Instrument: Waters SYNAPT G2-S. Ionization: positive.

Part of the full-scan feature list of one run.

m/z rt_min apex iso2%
1073.563 6.92 9.7e4 29
964.581 6.92 9.6e4 17
460.221 6.92 8.5e4 -
1101.614 6.92 8.0e4 21
592.301 6.92 7.8e4 -
378.137 7.17 1.1e6 -
419.163 7.17 6.7e5 8
396.147 7.17 4.3e5 9
437.173 7.17 1.7e5 9
410.155 7.17 1.7e5 -
414.157 7.17 1.4e5 9
378.640 7.17 8.1e4 -
633.158 7.20 1.2e5 30
337.111 7.29 2.6e5 7
379.140 7.29 2.1e5 -
357.624 7.29 1.3e5 -
704.325 7.37 8.2e4 22
392.152 7.39 1.3e6 7
433.179 7.39 8.5e5 8
410.163 7.39 4.2e5 9
451.189 7.39 2.2e5 11
726.306 7.39 1.2e5 23
392.654 7.39 1.1e5 -
417.201 7.39 8.3e4 26
357.143 7.39 7.8e4 -
428.173 7.41 1.5e5 10
371.640 7.45 1.8e5 -
421.228 7.49 1.3e6 -
399.246 7.49 1.2e6 -
749.365 7.49 4.5e5 14
337.105 7.49 4.3e5 -
299.159 7.49 4.1e5 -
437.202 7.49 2.7e5 -
284.328 7.49 1.2e5 -
636.340 7.51 9.6e4 -
658.354 7.51 8.2e4 -
1117.615 7.52 2.2e5 25
570.302 7.52 1.8e5 -
592.315 7.52 1.7e5 -
1161.640 7.52 1.6e5 27
567.294 7.52 1.5e5 -
614.328 7.52 1.3e5 -
578.289 7.52 1.2e5 -
600.302 7.52 1.2e5 -
1133.589 7.52 1.0e5 32
622.315 7.52 9.6e4 -
611.320 7.52 9.6e4 -
589.810 7.52 9.1e4 -
985.538 7.54 6.3e5 18
1029.563 7.54 5.3e5 20
1073.589 7.54 3.3e5 23
1001.512 7.54 2.9e5 28
1045.537 7.54 2.6e5 27
523.268 7.54 2.6e5 -
501.256 7.54 2.5e5 -
526.276 7.54 2.2e5 -
545.281 7.54 2.2e5 -
548.289 7.54 2.1e5 -
504.264 7.54 1.7e5 -
1089.563 7.54 1.6e5 30
556.276 7.54 1.4e5 -
980.582 7.54 1.4e5 21
534.263 7.54 1.3e5 -
1024.608 7.54 1.2e5 -
963.556 7.54 1.1e5 30
512.250 7.54 8.8e4 -
105.069 7.54 8.2e4 -
690.338 7.54 8.0e4 -
859.495 7.54 7.9e4 -
1068.633 7.54 7.8e4 -
897.486 7.56 1.2e6 15
941.512 7.56 9.6e5 16
913.460 7.56 5.3e5 22
957.486 7.56 4.4e5 26
457.230 7.56 3.3e5 -
479.242 7.56 3.1e5 -
875.504 7.56 2.9e5 19
892.531 7.56 2.5e5 16
936.557 7.56 2.2e5 17
919.530 7.56 2.0e5 21
482.251 7.56 1.4e5 -
815.469 7.56 9.7e4 -
771.443 7.56 8.4e4 -
809.435 7.57 1.3e6 13
853.460 7.57 1.2e6 14
765.409 7.57 1.1e6 11
825.409 7.57 5.7e5 20
869.434 7.57 5.1e5 21
781.383 7.57 4.6e5 20
787.453 7.57 4.0e5 14
743.428 7.57 3.3e5 14
831.479 7.57 3.2e5 16
413.204 7.57 3.0e5 -
435.217 7.57 2.8e5 -
804.480 7.57 2.7e5 15
848.505 7.57 2.5e5 15
760.454 7.57 2.2e5 13
391.191 7.57 2.1e5 -
721.384 7.59 1.1e6 10
677.358 7.59 8.5e5 10
